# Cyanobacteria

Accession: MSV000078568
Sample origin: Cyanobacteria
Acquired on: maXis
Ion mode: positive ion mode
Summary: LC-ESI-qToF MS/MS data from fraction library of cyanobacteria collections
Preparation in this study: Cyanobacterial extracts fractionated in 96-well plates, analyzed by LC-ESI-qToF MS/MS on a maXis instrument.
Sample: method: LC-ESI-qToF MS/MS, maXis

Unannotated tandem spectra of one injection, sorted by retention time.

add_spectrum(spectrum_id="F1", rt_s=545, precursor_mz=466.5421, masses=np.array([96.088, 239.154, 242.281, 243.936, 276.935, 354.266, 401.088, 438.160, 464.189]), heights=np.array([66, 69, 72, 72, 79, 100, 62, 69, 66]))

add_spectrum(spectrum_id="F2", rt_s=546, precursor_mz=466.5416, masses=np.array([189.053, 226.950, 242.285, 337.138, 355.219, 371.881, 411.273, 417.863, 422.366, 464.990]), heights=np.array([58, 52, 100, 61, 58, 51, 66, 55, 62, 54]))

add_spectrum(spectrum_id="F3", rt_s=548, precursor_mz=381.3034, masses=np.array([106.952, 108.091, 109.099, 145.940, 175.953, 186.221, 322.865, 331.219, 341.240, 344.228, 349.384, 359.263, 366.341, 378.791, 379.175, 379.259]), heights=np.array([52, 44, 38, 37, 66, 58, 44, 44, 44, 59, 57, 38, 56, 42, 100, 46]))

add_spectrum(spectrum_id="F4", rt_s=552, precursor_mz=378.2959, masses=np.array([174.940, 190.905, 226.953, 240.986, 243.956, 252.974, 341.239, 341.309, 375.308]), heights=np.array([49, 51, 47, 43, 66, 43, 45, 100, 49]))

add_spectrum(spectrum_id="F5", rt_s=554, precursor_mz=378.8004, masses=np.array([153.181, 226.950, 278.982, 317.266, 331.169, 336.253, 348.186, 376.168, 377.260]), heights=np.array([87, 79, 73, 75, 87, 100, 75, 67, 63]))

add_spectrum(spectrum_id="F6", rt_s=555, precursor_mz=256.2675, masses=np.array([84.957, 109.103, 111.114, 112.111, 121.069, 130.998, 135.117, 142.157, 144.138, 159.138, 165.162, 172.172, 181.155, 214.884, 217.010, 217.134, 224.238, 233.038, 235.890, 238.255, 239.139, 242.298]), heights=np.array([59, 58, 67, 53, 72, 59, 59, 65, 57, 54, 53, 58, 61, 61, 67, 55, 57, 68, 82, 100, 58, 58]))

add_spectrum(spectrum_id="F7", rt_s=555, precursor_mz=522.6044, masses=np.array([184.886, 185.889, 268.127, 270.275, 290.882, 320.865, 323.232, 381.296, 466.226, 495.052, 506.557, 520.573]), heights=np.array([82, 64, 73, 80, 76, 75, 84, 100, 73, 78, 62, 47]))

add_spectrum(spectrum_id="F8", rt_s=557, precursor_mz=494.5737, masses=np.array([135.055, 144.956, 226.949, 242.288, 249.108, 257.180, 270.313, 287.210, 288.920, 362.919, 371.247, 381.295, 382.298, 431.119, 455.135, 460.716, 491.313, 491.383, 492.332, 492.540]), heights=np.array([24, 24, 25, 27, 24, 27, 39, 28, 73, 22, 22, 100, 43, 23, 22, 32, 23, 26, 23, 25]))

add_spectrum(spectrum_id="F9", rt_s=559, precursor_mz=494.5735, masses=np.array([226.950, 242.279, 243.290, 270.322, 272.317, 278.916, 288.918, 289.917, 340.863, 356.911, 362.919, 381.294, 382.294, 383.850, 405.244, 408.817, 422.872, 455.148, 456.130, 456.198, 464.731, 492.541]), heights=np.array([74, 52, 19, 20, 22, 21, 69, 15, 20, 19, 26, 100, 31, 25, 25, 22, 20, 23, 17, 20, 25, 21]))

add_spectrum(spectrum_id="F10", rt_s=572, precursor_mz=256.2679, masses=np.array([97.102, 100.006, 122.986, 139.987, 147.116, 158.975, 161.902, 165.162, 178.090, 191.996, 197.145, 212.087, 213.126, 224.137, 232.944, 235.897, 237.176, 238.249]), heights=np.array([64, 100, 62, 73, 89, 62, 84, 73, 71, 70, 70, 66, 64, 73, 62, 64, 70, 61]))

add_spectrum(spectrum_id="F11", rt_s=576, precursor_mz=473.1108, masses=np.array([116.053, 118.049, 128.140, 172.114, 173.118, 176.207, 184.887, 200.948, 204.092, 252.880, 284.012, 288.038, 433.214, 467.109, 471.104, 471.330, 471.391]), heights=np.array([17, 11, 8, 60, 8, 9, 7, 6, 7, 11, 7, 13, 7, 9, 100, 10, 5]))

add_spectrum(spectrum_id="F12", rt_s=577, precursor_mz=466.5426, masses=np.array([184.890, 196.096, 210.857, 226.951, 242.292, 243.285, 270.310, 356.041]), heights=np.array([73, 100, 61, 63, 90, 66, 75, 69]))

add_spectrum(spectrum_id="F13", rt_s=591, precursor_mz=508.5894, masses=np.array([144.073, 158.062, 190.869, 205.087, 254.137, 254.286, 283.160, 284.337, 288.924, 292.244, 306.899, 329.679, 380.077, 390.987, 391.413, 397.226, 398.227, 414.783, 478.384, 492.822, 499.356, 505.253]), heights=np.array([92, 98, 77, 66, 79, 60, 60, 69, 74, 100, 48, 61, 66, 94, 77, 64, 58, 61, 71, 87, 89, 71]))

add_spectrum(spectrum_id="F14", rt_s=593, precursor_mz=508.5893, masses=np.array([153.093, 172.130, 226.954, 238.905, 256.265, 270.302, 322.986, 329.182, 329.245, 374.881, 397.212, 420.813, 437.136, 451.793, 453.782, 463.077, 493.561, 506.324, 506.559]), heights=np.array([70, 95, 48, 53, 56, 67, 61, 67, 55, 100, 67, 55, 55, 55, 47, 64, 61, 68, 58]))

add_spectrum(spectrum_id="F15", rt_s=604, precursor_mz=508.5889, masses=np.array([226.952, 270.310, 302.185, 306.892, 336.933, 340.828, 439.124, 492.555, 505.389, 506.548]), heights=np.array([94, 100, 78, 70, 81, 72, 64, 81, 56, 59]))

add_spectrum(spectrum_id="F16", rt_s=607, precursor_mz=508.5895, masses=np.array([158.963, 186.087, 226.950, 256.271, 256.299, 301.175, 306.908, 308.990, 310.833, 369.207, 408.847, 469.798, 471.091, 486.086, 506.559]), heights=np.array([60, 56, 60, 74, 55, 68, 71, 63, 56, 69, 100, 56, 68, 60, 82]))

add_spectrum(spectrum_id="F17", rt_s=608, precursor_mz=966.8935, masses=np.array([125.130, 158.965, 226.952, 363.921, 464.196, 480.424, 492.556, 494.562, 494.671, 495.296, 495.568, 496.297, 496.574, 497.193, 612.887, 695.813, 770.848, 867.250, 867.796, 898.677, 923.748, 959.777]), heights=np.array([5, 7, 10, 5, 7, 9, 4, 100, 5, 35, 38, 12, 12, 5, 5, 5, 5, 4, 5, 5, 5, 4]))

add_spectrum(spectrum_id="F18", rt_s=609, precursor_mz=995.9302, masses=np.array([226.949, 227.001, 242.927, 362.924, 362.958, 363.948, 456.824, 456.854, 496.311, 520.181, 522.596, 522.685, 523.604, 523.664, 524.602, 524.821, 525.615, 634.073, 698.878, 723.007, 742.792, 950.821]), heights=np.array([10, 6, 7, 5, 5, 5, 6, 7, 6, 9, 100, 6, 37, 6, 17, 7, 6, 6, 8, 7, 5, 7]))

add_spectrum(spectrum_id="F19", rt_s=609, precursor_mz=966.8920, masses=np.array([200.950, 226.951, 243.083, 323.935, 354.368, 380.851, 424.910, 451.383, 462.705, 492.555, 494.565, 494.718, 495.296, 495.571, 496.309, 496.560, 497.318, 576.552, 638.884, 690.328, 830.736, 834.699]), heights=np.array([8, 18, 8, 7, 7, 7, 8, 9, 7, 7, 100, 7, 58, 46, 24, 7, 8, 7, 8, 7, 8, 7]))

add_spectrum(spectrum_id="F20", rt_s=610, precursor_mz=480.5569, masses=np.array([146.114, 158.958, 226.948, 242.922, 243.272, 270.316, 274.145, 366.890, 368.967, 393.004, 413.268, 414.096]), heights=np.array([100, 79, 77, 85, 83, 85, 85, 75, 83, 77, 85, 75]))

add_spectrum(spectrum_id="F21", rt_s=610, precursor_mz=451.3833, masses=np.array([182.898, 186.890, 228.233, 284.285, 315.862, 335.813, 337.044, 371.153, 381.292, 382.297, 383.116, 384.273, 392.140, 410.484, 413.267]), heights=np.array([42, 47, 46, 58, 53, 51, 58, 44, 100, 47, 51, 61, 49, 44, 55]))

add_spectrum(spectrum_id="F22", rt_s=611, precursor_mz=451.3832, masses=np.array([172.859, 210.100, 269.164, 322.242, 351.186, 381.302, 382.306, 405.193, 408.332, 413.267]), heights=np.array([52, 38, 41, 37, 46, 100, 34, 41, 53, 63]))

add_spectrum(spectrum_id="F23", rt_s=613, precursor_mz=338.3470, masses=np.array([48.911, 97.106, 111.115, 123.115, 128.106, 135.113, 139.107, 140.156, 149.129, 153.130, 154.126, 155.173, 157.144, 198.188, 229.240, 255.246, 282.280, 303.307, 304.313, 320.900, 321.313, 322.319]), heights=np.array([25, 24, 26, 20, 21, 22, 23, 27, 36, 47, 22, 21, 21, 25, 20, 22, 39, 41, 20, 23, 100, 36]))

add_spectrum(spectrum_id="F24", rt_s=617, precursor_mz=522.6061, masses=np.array([158.968, 170.198, 184.888, 216.947, 239.090, 249.102, 268.295, 270.318, 271.315, 284.301, 288.921, 320.858, 321.308, 366.113, 371.356, 456.840, 481.172, 481.294, 487.356, 504.996, 519.346, 520.580]), heights=np.array([22, 23, 59, 23, 18, 23, 19, 21, 47, 19, 21, 29, 21, 19, 19, 29, 19, 21, 18, 18, 19, 100]))

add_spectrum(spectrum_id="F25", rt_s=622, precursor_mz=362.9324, masses=np.array([69.919, 158.962, 178.056, 226.951, 263.132, 360.146, 360.241, 360.314, 360.366, 361.220, 361.326]), heights=np.array([7, 45, 8, 100, 8, 6, 7, 13, 6, 4, 5]))

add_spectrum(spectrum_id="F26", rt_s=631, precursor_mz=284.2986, masses=np.array([168.029, 208.890, 217.926, 219.994, 227.100, 238.225, 239.034, 243.246, 243.883, 259.181, 262.899, 263.882, 268.299]), heights=np.array([56, 64, 52, 53, 55, 49, 52, 51, 100, 60, 52, 78, 55]))

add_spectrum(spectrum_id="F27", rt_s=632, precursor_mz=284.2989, masses=np.array([133.098, 167.132, 186.897, 216.911, 216.937, 254.883, 266.282, 267.279, 268.315, 282.276]), heights=np.array([85, 79, 66, 83, 86, 71, 69, 67, 100, 88]))

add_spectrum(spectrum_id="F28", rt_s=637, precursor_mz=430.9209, masses=np.array([141.086, 158.962, 194.952, 226.951, 227.076, 227.949, 228.953, 252.876, 292.881, 294.937, 318.861, 320.857, 321.139, 362.928, 428.243, 428.337, 429.311]), heights=np.array([7, 20, 5, 100, 5, 11, 6, 6, 5, 9, 4, 7, 6, 9, 11, 5, 7]))

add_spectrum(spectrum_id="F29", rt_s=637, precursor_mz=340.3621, masses=np.array([130.123, 242.245, 273.140, 312.326, 338.351]), heights=np.array([53, 52, 38, 38, 100]))

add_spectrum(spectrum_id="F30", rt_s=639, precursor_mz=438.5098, masses=np.array([189.024, 214.252, 215.262, 226.957, 242.279, 271.321, 301.171, 305.172, 327.264, 328.656, 350.337, 360.328, 369.173, 371.164, 423.714, 429.811, 436.260, 438.504]), heights=np.array([2, 3, 2, 2, 1, 2, 5, 2, 2, 1, 1, 2, 1, 1, 1, 1, 1, 100]))

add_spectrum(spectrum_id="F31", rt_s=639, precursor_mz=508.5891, masses=np.array([158.963, 181.946, 184.879, 226.952, 252.266, 256.297, 256.319, 257.305, 306.891, 307.806, 318.790, 396.872, 414.793, 441.367, 442.300, 449.289, 471.797, 489.811, 501.433, 506.111, 506.330, 506.552]), heights=np.array([52, 43, 41, 100, 49, 52, 41, 52, 44, 45, 41, 46, 49, 48, 46, 45, 43, 46, 68, 47, 44, 55]))

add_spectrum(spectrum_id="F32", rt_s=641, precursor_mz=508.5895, masses=np.array([158.958, 185.887, 226.950, 232.860, 242.286, 256.307, 271.326, 277.169, 290.914, 302.169, 306.889, 376.885, 381.295, 395.806, 441.298, 451.799, 464.511, 476.473, 476.817, 484.593, 486.158, 505.843]), heights=np.array([69, 65, 100, 56, 65, 56, 57, 72, 54, 51, 56, 51, 54, 53, 57, 59, 59, 51, 74, 78, 51, 53]))

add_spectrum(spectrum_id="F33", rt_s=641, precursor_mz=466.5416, masses=np.array([158.958, 226.947, 227.953, 237.143, 238.881, 242.275, 243.279, 270.313, 284.805, 353.257, 359.034, 402.287, 464.498]), heights=np.array([60, 100, 61, 48, 48, 41, 52, 55, 48, 55, 48, 77, 47]))

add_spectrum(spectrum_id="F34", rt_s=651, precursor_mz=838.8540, masses=np.array([106.952, 158.964, 160.967, 226.950, 242.931, 292.216, 294.946, 301.184, 329.248, 354.272, 362.928, 430.913, 495.852, 498.904, 566.894, 567.883, 585.448, 608.901, 634.887, 635.881, 702.856, 770.849]), heights=np.array([8, 19, 8, 100, 10, 8, 9, 10, 7, 7, 28, 22, 8, 8, 12, 11, 7, 7, 13, 13, 11, 14]))

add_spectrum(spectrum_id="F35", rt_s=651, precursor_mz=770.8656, masses=np.array([158.962, 195.000, 226.949, 282.318, 294.937, 305.180, 336.883, 353.205, 362.932, 363.931, 430.912, 498.902, 499.912, 566.887, 569.831, 634.872, 681.817, 702.299, 702.853, 705.478, 706.837, 767.488]), heights=np.array([30, 9, 100, 10, 19, 10, 11, 9, 41, 9, 35, 57, 9, 15, 9, 11, 14, 10, 12, 9, 10, 11]))

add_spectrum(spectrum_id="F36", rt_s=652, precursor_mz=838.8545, masses=np.array([158.962, 184.887, 226.951, 227.953, 242.922, 276.983, 295.087, 303.145, 362.928, 388.848, 430.913, 512.223, 560.772, 566.893, 567.891, 619.876, 634.883, 638.855, 702.858, 737.460, 770.743, 770.864]), heights=np.array([29, 11, 100, 8, 11, 9, 10, 10, 25, 10, 20, 10, 11, 32, 10, 9, 29, 8, 39, 9, 14, 11]))

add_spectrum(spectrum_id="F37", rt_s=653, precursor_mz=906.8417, masses=np.array([158.962, 226.950, 294.944, 362.927, 364.933, 430.913, 494.566, 515.248, 516.244, 520.246, 575.258, 576.263, 634.878, 661.302, 662.302, 663.295, 702.876, 703.854, 770.836, 838.821, 903.561, 904.561]), heights=np.array([12, 100, 13, 28, 13, 21, 19, 14, 10, 11, 11, 10, 22, 19, 20, 9, 15, 10, 17, 11, 21, 31]))

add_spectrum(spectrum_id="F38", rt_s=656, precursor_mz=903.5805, masses=np.array([158.965, 226.950, 227.949, 362.923, 430.914, 473.234, 499.253, 515.243, 516.249, 520.246, 547.263, 566.886, 575.264, 576.265, 593.272, 634.873, 661.299, 662.298, 663.314, 702.865, 770.859, 871.543]), heights=np.array([9, 50, 10, 22, 23, 19, 10, 39, 13, 12, 13, 18, 54, 33, 15, 25, 100, 31, 22, 19, 12, 15]))

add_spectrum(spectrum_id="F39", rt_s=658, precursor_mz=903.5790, masses=np.array([158.962, 226.950, 362.920, 430.911, 459.215, 473.226, 492.262, 515.242, 516.244, 520.241, 521.259, 547.266, 575.261, 576.266, 634.868, 660.285, 661.300, 662.301, 770.860, 870.559, 871.530, 886.555]), heights=np.array([9, 19, 11, 8, 12, 9, 8, 29, 15, 12, 7, 12, 67, 24, 10, 8, 100, 42, 11, 9, 17, 7]))

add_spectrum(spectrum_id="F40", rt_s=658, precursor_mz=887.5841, masses=np.array([158.964, 226.947, 362.918, 438.510, 457.836, 459.211, 466.522, 467.537, 468.527, 474.262, 533.251, 549.261, 575.271, 583.883, 593.270, 609.273, 764.811, 809.553, 827.535, 828.551, 857.535, 872.638]), heights=np.array([65, 92, 52, 34, 42, 49, 34, 37, 39, 56, 53, 39, 47, 44, 43, 55, 39, 41, 100, 66, 36, 37]))

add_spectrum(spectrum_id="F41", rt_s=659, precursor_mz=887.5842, masses=np.array([158.961, 226.951, 362.929, 430.909, 473.229, 494.554, 495.568, 515.236, 516.239, 519.226, 523.603, 575.261, 593.284, 594.283, 609.268, 610.279, 817.762, 827.535, 828.539, 829.019, 856.529, 885.698]), heights=np.array([18, 100, 30, 26, 21, 20, 26, 48, 19, 20, 23, 38, 25, 20, 34, 23, 22, 53, 50, 18, 40, 22]))

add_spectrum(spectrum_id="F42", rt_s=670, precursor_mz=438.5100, masses=np.array([147.117, 148.116, 165.982, 171.007, 186.213, 214.075, 240.277, 242.283, 252.874, 270.318, 301.170, 301.215, 309.779, 317.211, 352.352, 358.370, 371.160, 406.227, 418.234, 436.481]), heights=np.array([56, 56, 78, 62, 62, 81, 77, 97, 58, 61, 59, 81, 61, 58, 59, 59, 100, 69, 77, 75]))

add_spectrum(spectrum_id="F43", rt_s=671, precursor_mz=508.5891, masses=np.array([158.961, 175.954, 207.126, 223.129, 226.957, 235.122, 256.262, 257.307, 270.313, 284.329, 285.108, 299.886, 327.178, 344.229, 423.473, 437.167, 441.302, 443.323, 491.527, 505.995, 506.241, 506.554]), heights=np.array([56, 87, 60, 57, 65, 59, 59, 90, 70, 59, 67, 57, 81, 60, 62, 67, 82, 60, 57, 57, 56, 100]))

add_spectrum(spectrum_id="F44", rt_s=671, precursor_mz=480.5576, masses=np.array([113.134, 140.954, 184.882, 226.954, 242.286, 243.288, 254.284, 256.259, 278.092, 298.905, 310.123, 436.227, 441.201, 441.296, 459.301, 465.489, 475.961]), heights=np.array([64, 59, 60, 57, 71, 62, 65, 64, 81, 62, 60, 70, 83, 49, 100, 62, 67]))

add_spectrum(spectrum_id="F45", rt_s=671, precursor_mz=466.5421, masses=np.array([158.960, 184.890, 214.255, 226.947, 252.884, 258.040, 270.316, 284.795, 298.987, 353.261, 353.294, 362.933, 429.387, 446.484, 463.880, 464.150, 464.519]), heights=np.array([68, 55, 97, 100, 62, 77, 58, 53, 56, 59, 77, 67, 59, 83, 61, 70, 53]))

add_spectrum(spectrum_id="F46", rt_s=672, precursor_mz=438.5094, masses=np.array([53.047, 111.091, 171.001, 186.215, 214.246, 241.159, 254.277, 270.320, 284.287, 287.312, 301.171, 342.215, 354.964, 371.160, 391.725]), heights=np.array([52, 54, 70, 52, 68, 58, 62, 59, 54, 65, 100, 58, 51, 57, 51]))

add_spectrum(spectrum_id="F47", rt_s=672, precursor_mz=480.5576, masses=np.array([174.938, 211.010, 228.265, 235.130, 242.285, 243.937, 257.295, 267.121, 271.321, 276.966, 280.091, 289.916, 441.301, 442.302, 447.825, 477.315, 478.316, 478.533, 478.751, 478.790]), heights=np.array([54, 48, 51, 46, 100, 54, 52, 49, 49, 47, 54, 57, 72, 33, 49, 49, 43, 44, 43, 62]))

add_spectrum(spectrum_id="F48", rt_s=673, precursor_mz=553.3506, masses=np.array([138.126, 159.123, 185.147, 255.287, 269.295, 282.347, 284.254, 336.225, 349.235, 352.904, 406.313, 441.218, 442.222, 459.367, 497.065, 497.278, 497.376, 498.280, 499.276, 530.861, 538.310, 551.347]), heights=np.array([3, 4, 3, 3, 3, 4, 3, 3, 4, 3, 3, 10, 3, 3, 3, 100, 3, 28, 6, 4, 3, 3]))

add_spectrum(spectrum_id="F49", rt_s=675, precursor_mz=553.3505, masses=np.array([157.096, 161.156, 178.133, 193.114, 226.947, 293.189, 312.288, 336.258, 340.288, 362.935, 421.034, 441.217, 442.222, 472.365, 482.268, 497.278, 498.229, 498.282, 499.282, 538.305, 551.446, 551.518]), heights=np.array([3, 3, 3, 4, 4, 3, 3, 3, 3, 6, 3, 22, 7, 9, 4, 100, 3, 43, 14, 3, 3, 3]))

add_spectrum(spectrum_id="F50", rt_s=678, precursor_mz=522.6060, masses=np.array([113.068, 144.983, 158.960, 164.115, 184.887, 216.923, 226.954, 256.268, 270.317, 271.321, 294.946, 320.868, 321.856, 342.841, 379.903, 430.913, 445.919, 463.711, 509.563, 519.295, 520.576, 520.639]), heights=np.array([25, 22, 30, 33, 38, 24, 23, 27, 91, 100, 25, 33, 24, 25, 23, 25, 24, 27, 24, 30, 99, 24]))

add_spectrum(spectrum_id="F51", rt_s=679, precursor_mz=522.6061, masses=np.array([158.965, 184.888, 210.224, 226.950, 253.871, 255.278, 270.313, 271.314, 282.317, 320.855, 331.982, 338.908, 388.849, 424.011, 464.512, 492.544, 502.270, 507.825, 519.571, 519.862, 520.320, 520.581]), heights=np.array([17, 27, 17, 16, 13, 14, 100, 22, 14, 25, 20, 14, 31, 21, 14, 15, 16, 19, 28, 25, 14, 64]))

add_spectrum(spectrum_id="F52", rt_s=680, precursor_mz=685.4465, masses=np.array([150.103, 158.961, 226.947, 227.956, 270.109, 292.970, 348.788, 363.927, 411.903, 430.913, 447.892, 465.204, 476.337, 498.893, 548.831, 549.349, 682.716]), heights=np.array([38, 100, 68, 28, 28, 40, 27, 23, 34, 24, 25, 27, 28, 24, 29, 33, 25]))

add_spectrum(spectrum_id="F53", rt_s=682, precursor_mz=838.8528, masses=np.array([158.964, 159.969, 174.131, 200.968, 226.950, 292.957, 362.926, 430.911, 460.867, 470.889, 494.556, 498.897, 500.914, 566.890, 568.895, 634.873, 635.890, 702.858, 770.783, 770.844, 812.641, 838.853]), heights=np.array([14, 9, 9, 9, 100, 8, 25, 25, 10, 9, 11, 16, 10, 34, 10, 16, 11, 42, 9, 9, 8, 8]))

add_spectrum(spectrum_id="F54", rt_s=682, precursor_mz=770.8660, masses=np.array([158.962, 174.941, 211.037, 216.921, 226.952, 228.955, 294.936, 301.183, 352.905, 362.929, 430.915, 494.562, 497.595, 498.899, 500.881, 566.891, 567.884, 582.428, 634.881, 635.880, 702.857, 703.829]), heights=np.array([16, 5, 5, 5, 100, 8, 6, 5, 6, 14, 21, 6, 5, 22, 5, 15, 8, 5, 13, 7, 9, 5]))

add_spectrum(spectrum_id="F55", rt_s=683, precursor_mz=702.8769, masses=np.array([158.963, 192.929, 226.949, 227.955, 228.961, 242.925, 294.938, 362.924, 364.925, 429.960, 430.912, 431.920, 431.960, 432.926, 477.346, 498.898, 566.887, 634.888, 635.855, 666.422, 682.783, 686.986]), heights=np.array([11, 5, 55, 6, 5, 7, 14, 21, 5, 5, 100, 7, 6, 5, 5, 14, 16, 8, 5, 6, 7, 6]))

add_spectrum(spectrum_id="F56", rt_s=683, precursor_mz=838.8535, masses=np.array([158.960, 160.969, 226.950, 227.957, 228.952, 291.201, 294.937, 331.215, 362.929, 430.914, 431.261, 498.896, 499.913, 566.886, 585.454, 634.874, 645.158, 672.916, 702.860, 703.866, 771.857, 773.672]), heights=np.array([16, 6, 100, 11, 7, 6, 12, 6, 21, 15, 6, 9, 12, 22, 6, 20, 7, 7, 32, 7, 6, 10]))

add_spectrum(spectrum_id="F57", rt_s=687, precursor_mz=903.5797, masses=np.array([158.962, 226.950, 294.935, 362.927, 430.912, 493.261, 498.901, 519.233, 520.246, 559.222, 566.891, 575.275, 576.267, 607.282, 634.876, 661.296, 662.304, 702.862, 770.852, 838.825, 883.540, 903.567]), heights=np.array([18, 78, 17, 35, 36, 15, 17, 23, 27, 13, 22, 20, 21, 12, 35, 22, 13, 19, 37, 13, 15, 100]))

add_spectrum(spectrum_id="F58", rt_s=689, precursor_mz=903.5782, masses=np.array([158.961, 226.949, 227.952, 294.937, 362.923, 430.908, 498.894, 520.247, 521.253, 548.277, 575.263, 576.272, 606.285, 634.871, 635.276, 661.309, 662.311, 663.318, 702.860, 770.850, 901.550, 903.568]), heights=np.array([16, 100, 11, 13, 24, 22, 12, 9, 10, 10, 11, 15, 14, 26, 8, 26, 13, 9, 20, 18, 9, 91]))

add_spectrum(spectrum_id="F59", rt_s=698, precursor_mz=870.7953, masses=np.array([158.961, 226.948, 267.096, 294.943, 362.922, 378.246, 399.100, 430.909, 498.898, 533.257, 566.882, 592.265, 593.269, 594.272, 595.292, 635.870, 702.841, 799.697, 800.666, 867.569, 867.671, 868.535]), heights=np.array([21, 100, 12, 14, 37, 12, 10, 16, 12, 16, 26, 42, 30, 20, 14, 10, 11, 20, 11, 15, 12, 11]))

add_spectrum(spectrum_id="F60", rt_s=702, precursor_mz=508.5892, masses=np.array([146.121, 158.957, 172.117, 230.925, 254.290, 256.247, 301.174, 301.217, 306.895, 330.892, 332.817, 441.283, 441.325, 465.516, 469.809, 489.808, 490.536, 492.549, 505.325, 506.441, 506.566]), heights=np.array([85, 80, 64, 61, 69, 61, 57, 59, 100, 66, 85, 57, 66, 57, 67, 44, 64, 61, 85, 66, 79]))
